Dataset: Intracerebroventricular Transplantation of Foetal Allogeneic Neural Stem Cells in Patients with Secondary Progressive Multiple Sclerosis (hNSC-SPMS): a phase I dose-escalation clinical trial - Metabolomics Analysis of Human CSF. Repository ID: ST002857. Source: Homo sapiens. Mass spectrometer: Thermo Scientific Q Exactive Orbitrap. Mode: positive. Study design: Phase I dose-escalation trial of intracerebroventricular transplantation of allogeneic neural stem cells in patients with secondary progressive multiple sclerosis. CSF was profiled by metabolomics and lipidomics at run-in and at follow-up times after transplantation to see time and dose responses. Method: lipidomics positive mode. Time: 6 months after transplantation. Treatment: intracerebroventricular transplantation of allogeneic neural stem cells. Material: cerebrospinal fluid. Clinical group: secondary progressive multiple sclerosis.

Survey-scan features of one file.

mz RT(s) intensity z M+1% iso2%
147.0763 10 1.2e6 - - -
130.0499 10 1.1e6 - - -
236.9980 10 3.9e5 - - -
256.8205 11 8.8e6 - - -
254.8235 11 7.0e6 - - -
258.8177 11 4.3e6 - - -
196.8651 11 4.1e6 - - -
430.6964 11 4.0e6 - - -
432.6935 11 4.0e6 - - -
198.8621 11 4.0e6 - - -
372.7378 11 3.7e6 - - -
314.7792 11 3.5e6 - - -
374.7349 11 3.0e6 - - -
490.6522 11 2.8e6 - - -
488.6551 11 2.5e6 - - -
434.6906 11 2.2e6 - - -
316.7763 11 2.1e6 - - -
312.7821 11 2.1e6 - - -
548.6107 11 1.9e6 - - -
370.7408 11 1.8e6 - - -
428.6995 11 1.8e6 - - -
492.6492 11 1.7e6 - - -
550.6078 11 1.6e6 - - -
782.4413 11 1.5e6 - - -
546.6137 11 1.5e6 - - -
606.5692 11 1.3e6 - - -
383.1158 11 1.3e6 1 17 -
200.8591 11 1.3e6 - - -
780.4444 11 1.3e6 - - -
376.7319 11 1.3e6 - - -
608.5662 11 1.2e6 - - -
784.4384 11 1.1e6 - - -
138.9063 11 1.1e6 - - -
486.6581 11 1.1e6 - - -
604.5722 11 9.5e5 - - -
260.8147 11 8.5e5 - - -
777.4863 11 8.4e5 - - -
140.9034 11 7.8e5 - - -
494.6463 11 7.4e5 - - -
778.4478 11 7.3e5 - - -
664.5273 11 7.2e5 - - -
318.7734 11 7.1e5 - - -
775.4893 11 7.1e5 - - -
666.5245 11 7.0e5 - - -
436.6877 11 6.8e5 - - -
786.4354 11 6.7e5 - - -
779.4833 11 6.6e5 - - -
552.6048 11 6.4e5 - - -
241.1546 11 5.6e5 - - -
544.6167 11 5.2e5 - - -
662.5309 11 5.1e5 - - -
840.4003 11 4.7e5 - - -
956.3173 11 4.4e5 - - -
668.5218 11 3.8e5 - - -
724.4828 11 3.4e5 - - -
229.1547 11 3.3e5 - - -
378.7290 11 2.9e5 - - -
180.8960 13 3.9e5 - - -
412.7304 13 3.3e5 - - -
414.7274 13 2.6e5 - - -
485.1123 14 1.1e6 - - -
178.8989 14 6.0e5 - - -
236.8576 14 5.1e5 - - -
238.8546 14 4.5e5 - - -
402.8607 14 4.4e5 - - -
378.8162 14 4.2e5 - - -
260.9020 14 4.1e5 - - -
411.0934 14 3.5e5 - - -
304.8263 14 3.5e5 - - -
354.7717 14 3.5e5 - - -
164.9479 14 3.1e5 - - -
296.8133 14 2.9e5 - - -
524.7938 14 2.8e5 - - -
262.8991 14 2.6e5 - - -
454.7409 16 1.2e6 - - -
782.4415 16 1.0e6 - - -
780.4447 16 8.5e5 - - -
512.6998 16 8.1e5 - - -
514.6967 16 7.9e5 - - -
784.4384 16 7.8e5 - - -
594.7026 16 7.1e5 - - -
272.7946 16 5.3e5 - - -
270.7975 16 4.1e5 - - -
458.7349 16 4.0e5 - - -
448.6675 16 3.4e5 - - -
388.7118 16 3.3e5 - - -
598.6966 16 3.0e5 - - -
506.6264 16 2.9e5 - - -
274.7916 16 2.8e5 - - -
203.0525 18 1.1e7 1 7 -
220.9095 18 6.7e6 - - -
222.9065 18 4.5e6 - - -
442.8742 18 3.5e6 1 6 89
420.8266 18 2.7e6 - - -
418.8296 18 2.1e6 - - -
280.8651 18 2.0e6 - - -
278.8681 18 1.9e6 - - -
396.7823 18 1.9e6 - - -
502.8298 18 1.7e6 - - -
302.9125 18 1.5e6 - - -
478.7855 18 1.4e6 - - -
360.8710 18 1.4e6 - - -
584.8329 18 1.4e6 - - -
422.8236 18 1.3e6 - - -
362.8680 18 1.3e6 - - -
500.8328 18 1.3e6 - - -
560.7885 18 1.3e6 - - -
398.7793 18 1.1e6 - - -
394.7853 18 1.1e6 - - -
338.8238 18 1.1e6 - - -
666.8358 18 1.1e6 1 12 41
582.8359 18 1.1e6 - - -
446.8681 18 1.0e6 - - -
536.7441 18 1.0e6 - - -
162.9508 18 1.0e6 - - -
304.9096 18 9.9e5 - - -
480.7825 18 9.7e5 - - -
456.7379 18 9.6e5 - - -
476.7885 18 9.5e5 - - -
642.7914 18 9.4e5 - - -
558.7915 18 8.8e5 3 107 -
336.8265 18 8.5e5 - - -
538.7411 18 8.5e5 - - -
504.8268 18 8.3e5 - - -
219.0266 18 8.2e5 - - -
135.0029 18 8.2e5 - - -
618.7470 18 7.9e5 - - -
562.7856 18 7.7e5 - - -
274.9643 18 7.7e5 - - -
244.0792 18 7.4e5 - - -
224.9036 18 7.2e5 - - -
724.7943 18 7.0e5 - - -
282.8621 18 6.5e5 - - -
586.8300 18 6.4e5 - - -
452.7438 18 6.3e5 - - -
620.7441 18 6.3e5 - - -
596.6996 18 6.2e5 - - -
700.7498 18 6.2e5 - - -
644.7885 18 6.1e5 - - -
640.7945 18 5.7e5 - - -
782.7526 18 5.6e5 - - -
702.7471 18 5.4e5 - - -
236.8834 18 5.4e5 - - -
340.8208 18 4.9e5 - - -
616.7500 18 4.7e5 - - -
726.7915 18 4.6e5 - - -
722.7972 18 4.4e5 - - -
364.8652 18 4.3e5 - - -
758.7087 18 4.2e5 - - -
760.7055 18 4.0e5 - - -
698.7529 18 3.5e5 - - -
864.7557 18 3.5e5 - - -
842.7087 18 3.4e5 - - -
784.7497 18 3.4e5 - - -
238.8805 18 3.3e5 - - -
840.7112 18 3.2e5 - - -
388.9092 18 3.2e5 - - -
818.6639 18 3.1e5 - - -
816.6673 18 3.0e5 - - -
622.7415 18 2.9e5 - - -
173.0420 18 2.9e5 - - -
424.8205 18 2.6e5 - - -
680.7001 18 2.6e5 - - -
244.9539 19 2.8e7 1 4 32
466.9188 19 4.8e6 1 9 59
136.0482 19 3.6e6 - - -
384.9155 19 2.9e6 1 7 65
524.8774 19 1.9e6 1 9 91
326.9569 19 1.8e6 - - -
606.8803 19 1.3e6 1 15 105
205.0683 19 1.3e6 - - -
688.8831 19 9.9e5 1 23 104
664.8387 19 8.2e5 - - -
225.0345 19 7.4e5 - - -
748.8387 19 7.4e5 - - -
207.1104 19 6.2e5 - - -
175.0577 19 6.0e5 - - -
746.8417 19 5.6e5 - - -
528.8715 19 5.5e5 - - -
806.7971 19 5.3e5 - - -
830.8415 19 5.2e5 - - -
486.1128 19 4.8e5 - - -
470.9125 19 4.7e5 - - -
610.8744 19 4.2e5 - - -
750.8358 19 4.0e5 - - -
140.0682 19 4.0e5 - - -
828.8447 19 3.9e5 - - -
888.8002 19 3.3e5 - - -
692.8774 19 3.3e5 - - -
804.8000 19 3.2e5 - - -
376.8191 19 3.1e5 - - -
912.8447 19 3.1e5 - - -
808.7944 19 3.1e5 - - -
460.8453 19 2.7e5 - - -
490.9630 20 7.9e6 1 11 29
408.9599 20 6.8e6 1 9 33
548.9218 20 2.6e6 1 11 66
260.9279 20 2.5e6 - - -
299.0090 20 2.4e6 1 9 -
630.9246 20 1.9e6 1 15 66
712.9275 20 1.4e6 1 17 65
284.9931 20 1.3e6 - - -
202.9434 20 1.2e6 - - -
355.0463 20 1.1e6 - - -
794.9301 20 9.8e5 - - -
322.0362 20 9.4e5 - - -
262.9251 20 8.3e5 - - -
772.8832 20 7.6e5 - - -
240.0330 20 7.4e5 - - -
770.8860 20 7.3e5 - - -
796.9276 20 6.9e5 - - -
531.0024 20 6.1e5 - - -
876.9336 20 5.9e5 - - -
854.8858 20 5.3e5 - - -
328.9539 20 5.2e5 - - -
852.8889 20 4.9e5 - - -
219.0829 20 4.5e5 - - -
400.8636 20 4.4e5 - - -
545.0180 20 4.2e5 - - -
482.8927 20 4.1e5 - - -
284.9465 20 4.0e5 - - -
342.9051 20 3.9e5 - - -
463.0150 20 3.9e5 - - -
204.9404 20 3.8e5 - - -
878.9312 20 3.7e5 - - -
526.7912 20 3.3e5 - - -
302.8292 20 3.3e5 - - -
404.0392 20 3.2e5 - - -
601.0554 20 3.1e5 - - -
564.8954 20 3.0e5 - - -
389.0405 20 3.0e5 - - -
176.0406 20 3.0e5 - - -
484.8900 20 2.9e5 - - -
936.8893 20 2.9e5 - - -
608.7941 20 2.8e5 - - -
910.8473 20 2.6e5 - - -
633.1496 20 2.6e5 1 61 -
268.9982 21 7.4e7 1 7 1
433.0044 21 2.3e7 1 11 2
515.0075 21 1.9e7 1 14 3
597.0103 21 8.6e6 1 16 4
351.0013 21 7.2e6 1 9 -
572.9661 21 4.9e6 1 13 29
679.0132 21 4.8e6 1 18 4
654.9688 21 3.4e6 1 15 33
761.0161 21 2.8e6 1 19 -
736.9717 21 2.1e6 1 19 32
843.0193 21 1.5e6 1 20 -
530.9815 21 1.4e6 1 14 -
818.9747 21 1.2e6 - - -
390.9936 21 1.2e6 - - -
678.9306 21 1.2e6 - - -
572.8827 21 8.7e5 - - -
760.9335 21 8.3e5 - - -
654.8857 21 7.8e5 - - -
574.8801 21 7.5e5 - - -
366.9496 21 7.4e5 - - -
472.9969 21 7.2e5 - - -
448.9531 21 7.1e5 - - -
506.9372 21 6.6e5 - - -
736.8885 21 6.5e5 - - -
492.8768 21 6.3e5 - - -
900.9781 21 6.3e5 - - -
424.9082 21 5.9e5 - - -
424.9335 21 5.8e5 - - -
925.0218 21 5.8e5 - - -
308.9908 21 5.7e5 - - -
842.9362 21 5.4e5 - - -
641.0364 21 5.4e5 - - -
598.9243 21 4.9e5 - - -
656.8828 21 4.9e5 - - -
326.8736 21 4.8e5 - - -
548.8383 21 4.8e5 - - -
550.8355 21 4.7e5 - - -
612.9840 21 4.6e5 - - -
1007.0254 21 4.5e5 - - -
630.8410 21 4.5e5 - - -
820.9725 21 4.5e5 - - -
588.9399 21 4.5e5 - - -
466.8355 21 4.3e5 - - -
632.8389 21 4.3e5 - - -
818.8927 21 4.2e5 - - -
468.8326 21 4.2e5 - - -
738.8858 21 4.1e5 - - -
410.8736 21 3.9e5 - - -
613.0058 21 3.8e5 - - -
352.9150 21 3.7e5 - - -
714.8414 21 3.6e5 - - -
796.8460 21 3.6e5 - - -
712.8439 21 3.6e5 - - -
426.9052 21 3.6e5 - - -
680.9276 21 3.4e5 - - -
900.8950 21 3.1e5 - - -
794.8486 21 3.0e5 - - -
448.9991 21 3.0e5 - - -
762.9315 21 2.9e5 - - -
328.8707 21 2.9e5 - - -
820.8898 21 2.9e5 - - -
561.1286 21 2.8e5 - - -
772.8012 21 2.7e5 - - -
534.9895 21 2.7e5 - - -
186.9953 23 2.6e7 1 4 1
292.9594 23 8.2e6 1 6 2
226.9877 23 4.9e6 1 4 -
284.9722 23 4.3e6 1 7 7
456.9655 23 2.9e6 1 10 -
538.9687 23 2.6e6 1 13 -
374.9624 23 2.2e6 1 9 -
620.9715 23 1.8e6 1 15 -
448.9782 23 1.6e6 1 10 -
313.0244 23 1.3e6 1 8 -
202.9692 23 1.3e6 - - -
596.9275 23 1.3e6 - - -
350.9181 23 1.2e6 - - -
702.9743 23 1.2e6 1 16 -
559.0337 23 8.7e5 - - -
784.9771 23 7.9e5 - - -
366.9752 23 7.2e5 - - -
477.0307 23 6.8e5 - - -
308.9334 23 6.1e5 - - -
144.9847 23 5.8e5 - - -
866.9799 23 4.3e5 - - -
560.1316 23 4.2e5 - - -
270.9121 23 4.2e5 - - -
242.9618 23 3.8e5 - - -
390.9104 23 3.7e5 - - -
434.9177 23 3.7e5 - - -
146.0188 23 3.6e5 - - -
723.0393 23 3.2e5 - - -
472.9138 23 3.0e5 - - -
694.9843 23 2.9e5 - - -
620.8882 23 2.8e5 - - -
472.9397 23 2.6e5 - - -
128.9535 24 2.5e6 - - -
339.0541 24 1.7e6 - - -
250.9489 24 9.7e5 - - -
332.9519 24 6.4e5 - - -
144.9274 24 5.6e5 - - -
316.9206 24 5.4e5 - - -
414.9548 24 4.3e5 - - -
496.9579 24 4.0e5 - - -
398.9237 24 3.8e5 - - -
265.0352 24 3.8e5 - - -
480.9270 24 3.5e5 - - -
308.9076 24 3.4e5 - - -
644.9325 24 3.2e5 - - -
562.9297 24 2.9e5 - - -
355.0280 24 2.6e5 - - -
285.0378 25 6.6e5 - - -
453.1667 29 2.8e7 1 26 5
437.1929 29 2.0e7 1 26 4
415.2109 29 1.9e7 1 26 4
867.3700 29 3.6e6 1 54 23
432.2376 29 2.6e6 1 29 5
851.3962 29 1.4e6 1 54 17
329.0067 29 9.6e5 1 17 -
247.0037 29 7.6e5 1 13 15
281.1380 29 6.3e5 1 19 -
575.1047 29 4.3e5 1 43 34
519.1961 29 3.1e5 1 31 -
262.9815 29 2.9e5 - - -
501.0860 29 2.7e5 1 46 30
473.2641 30 2.3e7 1 29 5
502.3158 30 3.7e5 1 29 -
460.2687 30 3.5e5 - - -
493.0127 31 4.6e5 1 24 -
411.0098 31 3.9e5 1 25 -
344.9843 34 5.2e5 - - -
413.0728 38 4.9e5 1 30 18
339.0540 38 4.4e5 - - -
429.0468 39 2.7e5 1 32 25
263.0559 40 2.2e6 - - -
264.0551 40 2.7e5 - - -
323.0646 42 2.7e5 1 26 22
223.0634 46 2.1e7 - - -
337.0745 46 1.6e7 1 24 14
297.0822 46 8.1e6 - - -
299.0614 46 6.0e6 - - -
225.0427 46 4.9e6 1 2 9
224.0625 46 2.7e6 1 8 7
225.0601 46 2.2e6 1 3 4
353.0484 46 2.1e6 1 20 19
227.0219 46 1.9e6 - - -
281.0506 46 1.9e6 - - -
315.0926 46 1.9e6 - - -
341.1083 46 1.7e6 1 24 11
298.0814 46 1.7e6 - - -
248.0586 46 1.6e6 - - -
283.1209 46 1.4e6 - - -
229.0012 46 1.2e6 - - -
299.0787 46 1.1e6 1 12 -
250.0379 46 1.1e6 - - -
300.0606 46 1.1e6 - - -
322.0774 46 1.0e6 1 20 12
332.1192 46 9.2e5 - - -
264.0899 46 8.2e5 - - -
301.0581 46 7.0e5 - - -
285.1001 46 6.8e5 - - -
226.0419 46 6.8e5 1 8 -
252.0171 46 6.7e5 - - -
